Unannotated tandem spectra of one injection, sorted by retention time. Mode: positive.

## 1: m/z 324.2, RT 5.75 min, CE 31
109.2  157, 123.1  185, 137.2  164, 151.2  237, 165.1  287, 179.1  273,
191.2  110, 193.2  221, 195.2  188, 197.2  129, 205.2  179, 207.1  169,
209.0  336, 211.1  143, 219.3  130, 223.1  221, 237.1  105, 251.2  148,
271.3  687, 289.2  1453, 291.2  178, 292.3  144, 295.3  149, 305.4  176,
307.2  10000

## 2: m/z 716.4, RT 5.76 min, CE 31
345.3  920, 346.3  222, 349.3  193, 575.4  10000, 602.5  162, 642.6  483,
643.7  258, 655.1  121, 683.6  126, 684.6  201, 685.4  116, 697.6  266,
698.6  220

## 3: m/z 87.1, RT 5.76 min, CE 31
55.1  10000, 57.1  699, 59.1  153, 69.1  4934

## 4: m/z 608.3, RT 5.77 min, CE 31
266.4  202, 285.3  803, 286.3  546, 287.3  239, 288.2  215, 313.4  372,
314.5  306, 325.3  184, 335.3  200, 339.3  4263, 340.4  2964, 362.4  239,
381.3  279, 465.6  196, 491.4  208, 532.7  184, 547.3  558, 548.3  217,
551.1  184, 556.7  186, 557.7  353, 558.6  195, 559.5  293, 563.4  192,
570.6  193, 571.5  234, 572.4  1467, 574.4  524, 575.3  1328, 576.5  339,
588.5  242, 589.5  5576, 590.3  10000, 591.3  1350, 592.4  205, 593.1  196

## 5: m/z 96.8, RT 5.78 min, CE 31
55.2  3384, 68.1  2169, 69.1  10000, 79.3  1205, 80.2  3889

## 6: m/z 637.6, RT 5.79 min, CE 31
269.2  1281, 299.3  870, 301.1  2568, 303.4  1454, 311.3  823, 312.3  978,
318.1  812, 327.3  4866, 328.4  854, 333.3  2399, 335.7  1089, 337.3  3428,
355.5  892, 357.3  8970, 358.7  3694, 359.5  2371, 364.4  754, 380.8  1097,
383.3  8325, 491.5  1465, 495.4  1790, 497.1  825, 509.0  859, 544.6  1064,
551.1  1858, 577.2  962, 578.2  987, 581.2  1222, 588.3  972, 592.2  1044,
601.8  780, 605.4  3621, 606.4  1377, 613.7  1589, 619.2  10000, 620.0  1406

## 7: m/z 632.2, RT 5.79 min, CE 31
263.2  1075, 264.3  834, 309.2  599, 319.3  576, 341.4  818, 342.5  499,
349.4  767, 352.4  544, 361.4  768, 375.4  663, 393.3  8115, 394.3  1017,
395.3  10000, 409.7  943, 410.6  1322, 412.8  2489, 556.6  1709, 557.6  1077,
570.8  601, 574.6  670, 575.3  687, 587.5  508, 597.4  950, 598.5  903,
599.5  7759, 600.5  1703, 601.5  817, 603.8  496, 611.9  909, 612.7  1929,
613.6  2981, 615.0  1282, 615.8  591, 617.3  1849, 618.4  566, 630.6  909

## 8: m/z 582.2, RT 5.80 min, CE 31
301.1  1898, 302.3  1260, 310.7  1165, 325.2  1670, 345.2  1036, 359.2  1078,
421.5  1161, 437.3  1283, 460.5  1095, 465.6  2715, 483.5  1399, 507.3  2004,
508.5  900, 510.3  943, 511.5  3401, 517.3  1334, 518.3  1147, 519.5  1244,
521.2  8223, 523.3  2426, 526.2  1207, 535.5  2014, 538.2  1117, 539.3  2299,
548.7  1665, 549.5  10000, 550.4  2791, 551.4  1364, 554.5  1898, 562.5  1094,
563.4  5947, 564.5  2612, 565.6  1633, 568.3  1426, 574.7  1051, 580.6  1886

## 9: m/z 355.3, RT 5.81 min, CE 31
111.1  919, 149.2  826, 175.1  1077, 179.3  687, 198.1  1080, 209.1  1611,
211.1  627, 219.3  684, 244.3  992, 245.3  720, 253.1  1022, 258.4  613,
264.4  628, 269.1  770, 274.3  654, 279.3  5205, 280.2  5854, 280.9  630,
281.9  732, 285.4  802, 286.1  579, 288.1  762, 297.4  952, 299.1  998,
302.5  837, 311.7  955, 313.1  1404, 322.3  2646, 323.2  5928, 324.3  1584,
325.3  630, 336.1  2400, 337.1  10000, 337.9  1225, 353.3  1022, 355.3  579

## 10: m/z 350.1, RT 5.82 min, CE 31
121.1  214, 123.1  109, 135.1  749, 137.0  136, 149.2  368, 163.1  368,
165.1  105, 171.1  279, 173.2  147, 175.3  128, 177.2  444, 181.1  231,
189.1  270, 191.2  264, 193.3  115, 195.0  330, 205.2  277, 207.1  257,
209.1  106, 217.2  184, 219.3  107, 221.1  200, 223.2  132, 231.3  149,
235.2  382, 237.2  424, 249.2  878, 251.3  341, 263.2  238, 277.2  147,
297.3  427, 315.2  455, 317.1  140, 331.5  250, 333.3  10000

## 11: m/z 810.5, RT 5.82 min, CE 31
288.4  1073, 289.1  5635, 360.1  650, 360.9  2456, 430.6  204, 431.5  315,
432.3  1021, 433.0  2903, 503.7  540, 504.7  2238, 505.3  817, 506.6  330,
527.3  256, 551.4  251, 552.4  493, 553.6  229, 576.1  587, 577.1  1476,
623.6  222, 624.5  289, 625.5  850, 648.8  1754, 720.1  455, 721.0  1230,
734.6  320, 748.5  2137, 749.4  10000, 750.4  2153, 751.5  693, 773.5  245,
777.0  271, 777.7  549, 778.6  227, 791.4  504, 792.7  2551, 793.3  2917

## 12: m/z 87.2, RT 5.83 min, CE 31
55.1  10000, 57.1  988, 69.1  4558, 87.2  130

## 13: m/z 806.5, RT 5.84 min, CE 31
601.4  194, 623.5  1473, 624.6  326, 745.4  173, 747.3  10000, 748.5  2305,
773.5  115, 787.6  113

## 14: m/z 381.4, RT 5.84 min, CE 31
151.2  424, 154.3  368, 183.2  374, 191.1  500, 195.2  1098, 211.1  732,
219.4  481, 221.2  1344, 233.2  648, 235.3  369, 241.2  750, 249.3  1061,
251.5  1464, 271.3  740, 275.1  1514, 276.1  359, 283.3  629, 288.4  1158,
309.3  471, 317.4  420, 320.9  1945, 322.4  981, 323.0  931, 331.8  480,
336.0  754, 339.1  6919, 340.2  698, 345.4  689, 348.3  4443, 349.3  4446,
350.0  419, 351.7  614, 362.6  4617, 363.4  10000, 364.3  427, 367.5  1328

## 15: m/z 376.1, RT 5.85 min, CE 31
344.3  114, 345.4  111, 359.0  10000

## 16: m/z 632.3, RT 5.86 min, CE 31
263.2  304, 269.0  318, 287.2  483, 311.3  781, 321.3  304, 323.5  401,
327.2  10000, 328.2  987, 341.4  407, 348.3  659, 349.2  6494, 351.0  421,
361.5  521, 477.4  437, 491.4  308, 513.4  373, 515.5  522, 533.5  578,
545.6  447, 557.5  775, 558.7  527, 561.3  312, 562.5  381, 571.7  568,
574.7  338, 575.4  303, 584.9  465, 587.1  404, 588.3  628, 595.5  626,
599.6  2507, 600.4  1057, 601.3  908, 613.4  1210, 614.6  1170, 615.5  2109

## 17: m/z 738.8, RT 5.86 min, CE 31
264.2  616, 351.3  729, 352.4  932, 353.3  2788, 369.3  1283, 407.4  1202,
408.6  480, 409.4  870, 423.5  632, 455.6  989, 473.4  2050, 474.4  851,
484.3  544, 533.7  840, 552.4  922, 563.6  1027, 591.5  1019, 597.5  3679,
616.0  608, 649.5  1447, 650.5  555, 674.4  1605, 677.6  1057, 678.8  1633,
679.5  10000, 691.5  842, 693.9  703, 695.2  6836, 701.5  641, 705.6  1987,
706.6  1371, 707.6  2012, 719.5  2913, 720.5  2166, 721.4  1043, 736.9  514

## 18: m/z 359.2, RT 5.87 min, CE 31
299.1  185, 341.3  10000

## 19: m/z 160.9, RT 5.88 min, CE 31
115.2  132, 117.0  396, 128.2  845, 129.0  10000, 133.1  128, 142.0  270,
143.1  703, 144.1  216

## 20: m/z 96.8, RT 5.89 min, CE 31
67.2  995, 69.3  2029, 79.1  10000, 81.0  1459

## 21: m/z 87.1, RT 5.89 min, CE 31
55.1  10000, 57.1  975, 59.2  260, 69.1  4973, 87.2  197

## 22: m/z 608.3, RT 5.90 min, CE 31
223.3  288, 239.0  317, 315.3  300, 325.3  359, 329.1  479, 335.4  1108,
336.4  1559, 337.2  10000, 339.1  1764, 353.3  557, 354.5  446, 357.3  335,
402.8  347, 447.3  262, 473.0  334, 491.5  283, 505.3  310, 534.8  358,
535.5  247, 546.6  427, 547.4  1001, 548.4  243, 549.4  909, 551.2  784,
562.7  309, 563.4  557, 566.8  286, 573.5  413, 575.2  5483, 576.1  524,
577.3  823, 589.2  1821, 590.2  4666, 591.3  1120, 592.6  651, 598.0  573

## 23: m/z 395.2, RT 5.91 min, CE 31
153.0  10000, 264.2  804, 264.8  3379, 362.3  145

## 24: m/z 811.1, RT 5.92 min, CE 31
417.3  10000

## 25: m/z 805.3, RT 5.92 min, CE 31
261.2  1652, 366.2  3000, 449.3  3887, 526.6  2996, 535.9  1842, 584.2  2129,
607.7  2286, 644.5  4341, 649.6  1708, 657.3  1759, 660.6  5684, 674.3  2361,
690.2  1692, 706.9  2644, 721.3  2236, 729.3  1853, 735.7  3059, 737.7  2078,
743.1  4604, 743.8  1910, 745.2  3699, 746.2  2810, 747.5  5137, 749.4  2715,
767.9  4961, 771.7  6548, 772.6  3057, 773.6  2488, 780.2  4612, 785.6  4900,
786.6  10000, 787.4  6416, 789.6  1731, 791.9  3850, 803.7  4583, 805.1  3271

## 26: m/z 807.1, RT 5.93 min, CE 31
262.3  2637, 411.5  5952, 413.5  2876, 434.6  2651, 461.5  2976, 485.2  4124,
495.2  2269, 497.3  2961, 517.0  2170, 537.2  2710, 551.3  2389, 579.5  3242,
608.7  10000, 613.0  2825, 617.3  2205, 656.0  4067, 667.1  2817, 668.7  2183,
696.5  3652, 708.3  3811, 730.5  3064, 744.1  3621, 745.0  4163, 747.1  3711,
759.6  3679, 761.4  4607, 774.0  3623, 774.8  7266, 775.7  6733, 776.7  2185,
778.2  3979, 785.6  2274, 788.5  4858, 789.4  2896, 790.1  3718, 805.5  5552

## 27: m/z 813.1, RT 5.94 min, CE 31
417.3  10000, 418.3  1543

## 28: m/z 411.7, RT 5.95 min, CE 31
166.2  2778, 237.2  1741, 238.1  1829, 240.9  2117, 250.0  2849, 255.1  3140,
257.4  2676, 291.9  1655, 299.0  2815, 312.3  2042, 327.1  3806, 328.4  1814,
332.8  5381, 337.7  3687, 341.3  5264, 349.0  1927, 350.1  3274, 352.9  3093,
353.6  1708, 355.3  1743, 365.8  3677, 368.8  2678, 371.0  3538, 377.2  1927,
380.7  1593, 383.1  10000, 384.2  1898, 385.3  2891, 389.3  3201, 391.4  3508,
392.8  5562, 393.4  3188, 394.4  6724, 396.6  3843, 407.9  1741, 411.5  3293

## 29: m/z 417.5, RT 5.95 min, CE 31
157.9  296, 175.1  1797, 226.1  165, 233.2  356, 299.9  240, 305.1  10000,
306.1  761, 344.4  165, 346.3  410, 361.3  471, 371.8  590, 375.3  144,
387.0  199, 398.8  317

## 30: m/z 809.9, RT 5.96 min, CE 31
309.0  2329, 392.1  3640, 438.7  1971, 470.2  4084, 524.8  1814, 544.9  2004,
555.0  2020, 582.9  3394, 583.7  4922, 601.8  3740, 622.3  1747, 631.0  1830,
637.6  2788, 647.7  3784, 657.5  3640, 665.0  3267, 667.3  2339, 716.3  2037,
734.6  2162, 735.7  2361, 736.7  5015, 740.6  2388, 749.4  5869, 752.0  8569,
754.3  3381, 763.6  1685, 765.0  4636, 765.9  10000, 776.8  6523, 778.5  2563,
781.3  5332, 788.5  4595, 790.1  2415, 791.4  2874, 792.7  9795, 805.0  3843

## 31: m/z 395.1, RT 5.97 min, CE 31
153.0  10000, 264.1  502, 264.8  2993

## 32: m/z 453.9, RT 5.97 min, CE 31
298.2  1410, 305.0  1085, 309.3  1560, 313.2  996, 315.1  1100, 332.4  1075,
335.4  1155, 339.0  1925, 341.1  848, 344.7  895, 345.4  936, 362.4  1057,
363.9  6108, 364.8  2156, 379.8  2202, 381.3  850, 382.4  1093, 391.2  1351,
392.9  1625, 395.4  1595, 403.6  872, 406.8  2576, 407.6  1003, 408.2  1831,
408.9  3093, 412.2  791, 421.2  10000, 422.2  4915, 423.1  952, 424.7  1108,
426.1  1411, 435.2  5693, 436.3  2729, 437.3  1364, 438.5  2140, 453.7  1136

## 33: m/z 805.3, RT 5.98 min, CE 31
339.1  4949, 397.3  4246, 398.5  2876, 399.3  2399, 410.9  3062, 483.9  3748,
521.9  5591, 523.6  3569, 547.3  2610, 637.7  2979, 645.9  3362, 647.3  2783,
648.3  2659, 650.3  2871, 658.9  2849, 661.5  2612, 695.3  4084, 712.9  4006,
727.4  3298, 731.5  3191, 735.5  2905, 744.1  6211, 750.8  3606, 757.5  2654,
758.5  3796, 760.3  4192, 762.1  2272, 771.5  3093, 772.3  5903, 773.4  5459,
782.7  2520, 785.6  8511, 786.6  5156, 787.4  10000, 792.8  2266, 794.8  3384

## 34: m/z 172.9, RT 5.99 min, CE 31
141.0  10000, 158.8  118

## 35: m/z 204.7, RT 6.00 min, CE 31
96.2  156, 100.1  159, 112.9  133, 121.0  242, 122.3  184, 123.2  231,
133.2  127, 135.2  200, 141.0  131, 144.3  174, 145.3  241, 149.1  1134,
154.1  240, 158.0  575, 159.1  592, 160.0  1102, 161.0  10000, 162.1  572,
163.1  587, 170.0  3875, 172.1  876, 173.0  1439, 174.1  226, 175.1  240,
176.2  210, 177.1  715, 178.4  153, 179.1  2255, 184.9  217, 186.0  778,
187.1  8071, 188.1  854, 190.2  475, 191.2  188, 196.6  129, 205.1  158

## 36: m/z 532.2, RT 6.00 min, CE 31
279.1  969, 339.3  1006, 345.1  3020, 347.2  1467, 359.1  1659, 361.1  1046,
373.4  1090, 374.4  1061, 377.4  1201, 381.2  1017, 385.0  909, 403.1  1462,
405.0  2898, 439.1  1001, 459.3  909, 470.7  2593, 471.8  1433, 472.8  1421,
485.2  5269, 486.3  2585, 487.2  8062, 488.2  1064, 488.9  1198, 496.1  865,
497.6  1205, 499.1  10000, 500.1  3142, 501.0  4226, 502.9  3723, 504.4  1455,
512.7  1114, 513.4  5718, 514.4  5845, 515.2  4617, 516.7  3528, 522.4  1591

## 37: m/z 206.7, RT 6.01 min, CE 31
73.1  296, 123.2  504, 127.2  313, 133.1  484, 135.1  274, 136.2  223,
146.1  326, 147.2  562, 149.2  323, 150.1  370, 151.1  1273, 158.7  249,
160.0  540, 161.0  2123, 162.0  1396, 163.1  4553, 164.1  401, 165.1  556,
170.2  214, 171.0  701, 172.1  482, 173.9  10000, 174.9  9312, 176.2  847,
177.1  2676, 178.1  407, 179.1  2810, 180.0  329, 188.1  2085, 189.0  2761,
189.9  664, 191.2  959, 191.9  861, 192.9  575, 195.0  352, 199.8  239

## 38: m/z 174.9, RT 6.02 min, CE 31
141.0  110, 143.0  10000, 160.9  125

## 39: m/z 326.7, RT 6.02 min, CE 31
281.0  120, 294.8  10000, 312.0  246, 312.7  878

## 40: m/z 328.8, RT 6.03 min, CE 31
296.7  10000, 313.9  233, 314.6  875

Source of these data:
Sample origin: Rattus norvegicus
Instrument: Thermo Q Exactive Orbitrap
Sample: material: brain tissue; method: positive mode, reversed phase C18-PFP; chromatography: Reversed phase; ACE Excel 2 C18-PFP (100 x 2.1mm, 2um)
Project: Cocaine administration and withdrawal
